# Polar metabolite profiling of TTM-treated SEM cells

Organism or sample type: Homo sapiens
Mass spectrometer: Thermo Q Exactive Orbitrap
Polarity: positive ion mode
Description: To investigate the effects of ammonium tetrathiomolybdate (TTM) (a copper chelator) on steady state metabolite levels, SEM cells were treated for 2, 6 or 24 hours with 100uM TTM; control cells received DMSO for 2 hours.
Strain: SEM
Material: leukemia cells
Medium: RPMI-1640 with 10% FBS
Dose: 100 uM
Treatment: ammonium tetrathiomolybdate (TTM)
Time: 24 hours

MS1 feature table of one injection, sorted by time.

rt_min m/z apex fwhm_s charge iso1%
5.66 232.155 2.9e5 36 - -
5.66 240.051 1.6e5 23 - -
5.66 286.250 1.4e5 26 - -
5.66 181.098 1.3e5 18 - -
5.68 482.907 1.3e5 18 - -
5.70 131.082 3.9e5 43 - -
5.70 325.121 3.2e5 29 - -
5.70 274.202 2.4e5 32 - -
5.70 272.125 1.9e5 78 - -
5.70 846.907 1.8e5 25 - -
5.70 116.144 1.3e5 50 - -
5.72 116.071 4.3e5 29 - -
5.72 358.143 1.6e5 9 - -
5.72 448.365 1.5e5 15 - -
5.72 191.082 1.1e5 7 - -
5.74 477.952 4.4e5 24 - -
5.74 228.099 1.7e5 45 - -
5.74 256.176 1.5e5 73 - -
5.74 302.017 1.5e5 54 - -
5.74 278.249 1.0e5 9 - -
5.76 579.984 1.7e5 14 - -
5.76 96.081 1.3e5 38 - -
5.78 114.075 5.7e5 37 - -
5.78 120.061 2.6e5 22 - -
5.78 186.089 1.9e5 8 - -
5.78 424.365 1.7e5 68 - -
5.78 253.119 1.6e5 20 - -
5.78 229.200 1.2e5 8 - -
5.82 451.938 3.0e5 28 - -
5.82 131.163 1.5e5 21 - -
5.82 205.091 1.3e5 7 - -
5.82 449.339 1.1e5 10 - -
5.83 466.909 8.2e5 28 - -
5.83 263.103 5.1e5 22 - -
5.83 474.011 2.3e5 35 - -
5.83 561.018 2.3e5 13 - -
5.83 487.007 1.8e5 14 - -
5.83 130.087 1.3e5 12 - -
5.83 530.001 1.2e5 17 - -
5.83 274.140 1.2e5 16 - -
